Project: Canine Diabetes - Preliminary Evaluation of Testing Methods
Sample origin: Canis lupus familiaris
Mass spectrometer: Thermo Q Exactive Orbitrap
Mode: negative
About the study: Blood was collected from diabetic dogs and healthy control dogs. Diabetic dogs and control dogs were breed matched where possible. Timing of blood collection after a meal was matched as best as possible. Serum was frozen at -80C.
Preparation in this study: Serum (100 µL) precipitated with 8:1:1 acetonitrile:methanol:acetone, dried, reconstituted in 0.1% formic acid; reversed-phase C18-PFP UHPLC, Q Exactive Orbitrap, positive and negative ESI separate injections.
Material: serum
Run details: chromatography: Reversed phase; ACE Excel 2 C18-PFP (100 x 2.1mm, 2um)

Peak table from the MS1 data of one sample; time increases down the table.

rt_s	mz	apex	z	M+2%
702	584.3567	3.7e5	1	9
703	180.8996	1.2e5	-	-
704	214.0874	1.6e5	1	-
705	445.2959	8.5e4	1	-
706	104.9537	1.8e5	-	-
707	311.1863	1.8e5	1	-
707	193.0868	7.2e4	1	-
708	369.1738	2.0e5	1	-
708	88.9877	2.3e5	-	-
709	325.2019	1.1e5	1	-
710	376.2256	1.6e5	1	-
711	88.9877	2.0e5	-	-
711	187.1339	8.7e4	-	-
712	311.2227	3.6e5	1	-
712	207.1389	1.4e5	1	-
712	201.9912	1.3e5	1	35
713	88.9877	1.6e5	-	-
714	331.2490	1.2e5	1	-
714	307.1549	9.0e4	1	-
715	88.9877	1.6e5	-	-
716	88.9877	2.0e5	-	-
716	117.0199	7.3e4	-	-
718	314.1609	1.8e5	1	-
718	240.0878	1.0e5	-	-
718	279.1579	9.1e4	1	-
718	202.0873	7.5e4	1	-
719	258.9156	9.5e4	-	-
721	309.1707	4.1e5	1	-
722	88.9877	2.2e5	-	-
723	214.0874	1.5e5	1	-
726	177.0920	8.6e4	1	-
726	236.1417	8.0e4	-	-
727	361.1631	4.1e5	1	4
727	329.1523	1.5e5	1	32
727	236.1055	1.4e5	1	-
727	221.1543	1.3e5	1	-
727	220.1459	7.3e4	-	-
728	395.2436	9.2e4	1	-
728	273.2071	7.8e4	1	-
729	92.9277	7.2e4	-	-
731	377.1580	7.6e4	1	-
731	92.0066	2.6e5	-	-
732	207.1389	2.8e5	1	-
732	243.1963	8.3e4	1	-
733	307.1914	9.1e4	1	-
735	88.9877	1.4e5	-	-
736	313.2384	2.3e5	1	-
736	281.1757	7.4e4	1	-
739	496.3046	8.5e4	1	-
740	343.2124	7.6e4	1	-
740	435.2962	3.2e5	1	5
740	248.9603	1.7e5	-	-
740	425.2678	9.4e4	1	38
742	136.8947	1.0e5	-	-
743	277.1807	2.0e5	1	-
744	512.2991	2.7e5	1	7
744	271.1913	1.1e5	1	-
745	146.9660	1.5e5	-	-
745	378.2413	5.8e5	1	3
745	309.1706	2.3e5	1	-
746	305.1757	1.1e5	1	-
746	313.2383	5.3e5	1	-
747	474.2624	9.2e4	1	-
747	216.1028	9.3e4	1	-
748	90.9332	8.0e4	-	-
749	140.9862	1.9e5	-	-
749	271.1913	1.2e5	1	-
749	498.2625	3.6e5	1	9
750	297.9587	9.4e4	-	-
751	309.1706	3.7e5	1	-
751	562.3146	5.1e5	1	-
752	283.1913	1.6e5	1	-
752	785.4737	2.6e5	1	41
752	437.2403	1.3e5	1	-
753	488.2378	1.2e5	1	-
753	654.3025	1.8e5	1	10
754	576.2860	1.3e5	1	43
754	502.2704	1.2e5	1	31
754	580.2865	1.7e5	1	-
755	191.1077	5.0e5	1	-
755	474.2625	5.3e5	1	6
757	307.1163	8.8e4	1	-
757	435.2500	1.6e5	1	-
757	500.2775	1.1e5	-	-
759	538.3149	3.4e5	1	8
759	129.9758	2.3e5	-	-
759	88.9876	1.0e5	-	-
759	300.0669	8.5e4	-	-
760	630.3022	2.5e5	1	7
760	552.2862	1.9e5	1	36
760	286.0512	9.6e4	1	-
760	398.9362	1.7e5	-	-
760	526.2881	1.0e5	1	-
761	576.2862	4.6e5	1	37
761	644.2731	7.4e4	1	-
761	654.3023	5.9e5	1	9
761	119.9075	4.5e5	-	-
761	658.2456	1.6e5	1	11
761	722.2898	8.4e4	1	-
762	315.2538	3.7e5	1	-
763	556.3255	1.6e5	1	-
764	412.9663	4.9e5	-	-
764	368.9762	2.5e5	1	-
764	450.2627	1.3e5	1	-
764	239.1288	1.3e5	1	-
765	146.9660	1.2e5	-	-
765	500.2782	8.9e4	1	-
766	361.1631	6.0e5	1	3
766	393.1008	1.5e5	1	10
766	329.1523	1.2e5	1	32
766	351.1343	8.8e4	1	26
766	429.1508	7.6e4	1	-
768	313.0784	3.4e5	1	16
768	606.3022	2.1e5	1	-
769	528.2859	1.6e5	1	-
769	595.2886	9.9e4	-	-
770	379.1212	8.1e4	1	22
770	325.2017	7.5e4	1	-
770	347.1838	4.2e5	1	3
770	619.2886	1.3e5	-	-
770	285.2069	3.7e5	1	-
771	197.9631	7.7e4	-	-
771	554.3460	2.5e5	1	7
772	526.3160	1.2e5	1	-
773	260.9160	1.4e5	-	-
774	249.1494	7.3e4	1	-
775	520.2678	1.2e5	-	-
775	279.1964	1.9e5	1	-
775	293.2120	1.4e5	1	-
775	90.9332	8.1e4	-	-
776	249.1130	1.3e5	1	-
777	263.1651	1.2e5	1	-
777	544.2675	9.1e4	-	-
777	285.2070	2.8e5	1	-
777	628.3616	1.3e5	1	-
778	383.2413	3.0e5	1	-
778	351.2307	1.4e5	1	33
778	834.5866	1.1e5	1	-
779	636.2608	2.7e5	1	12
779	700.3053	8.2e4	1	-
779	164.8972	8.1e4	-	-
779	504.3064	7.7e4	1	-
779	632.3180	6.0e5	1	7
779	554.3019	4.7e5	1	34
780	660.2612	1.0e5	1	16
780	309.2070	3.1e5	1	-
780	295.1549	2.8e5	1	-
780	656.3180	2.5e5	1	9
780	578.3018	1.6e5	1	37
780	680.3177	1.0e5	1	-
781	293.2121	1.7e5	1	-
782	119.9470	1.0e5	-	-
783	576.2033	1.3e5	1	13
783	544.2655	2.6e5	1	-
783	592.2654	1.8e5	1	-
783	624.2045	1.0e5	1	24
783	159.9391	7.4e4	-	-
783	136.8916	3.4e5	-	-
783	194.9057	1.0e5	-	-
783	160.9354	2.9e5	-	-
783	568.2655	1.3e5	1	-
783	146.9659	1.1e5	-	-
783	99.9255	2.1e5	-	-
784	184.9158	2.7e5	-	-
784	538.3149	2.4e5	1	-
784	135.8947	1.4e5	-	-
784	216.8535	1.3e5	1	66
784	155.8657	9.6e4	-	-
784	174.8870	7.8e4	-	-
784	333.2070	1.7e5	1	-
785	153.8685	1.4e5	-	-
785	163.8974	6.2e5	-	-
785	297.1528	3.0e5	-	-
786	165.8944	2.2e5	-	-
786	121.9047	1.5e5	-	-
786	92.0250	1.8e5	-	-
786	313.2384	8.7e4	-	-
786	680.3184	1.7e5	1	9
786	602.3024	1.3e5	1	43
786	684.2606	9.6e4	1	-
787	174.9259	1.4e5	1	-
787	660.2609	1.9e5	-	-
787	145.0518	1.5e5	-	-
787	656.3178	2.8e5	1	-
787	578.3016	2.7e5	1	34
788	661.2636	7.7e4	1	-
788	528.3045	1.2e5	1	-
788	196.0251	1.1e5	-	-
788	130.9362	1.0e5	-	-
788	504.3039	3.8e5	1	-
788	526.2926	3.2e5	1	-
788	118.9238	1.3e5	-	-
789	147.9269	1.1e5	-	-
789	361.1637	8.6e4	1	-
789	712.2616	1.5e5	1	41
789	700.3059	1.0e5	-	-
789	622.2886	9.7e4	-	-
789	101.9411	8.4e4	-	-
789	265.1477	4.8e5	1	-
790	279.1964	3.1e5	1	-
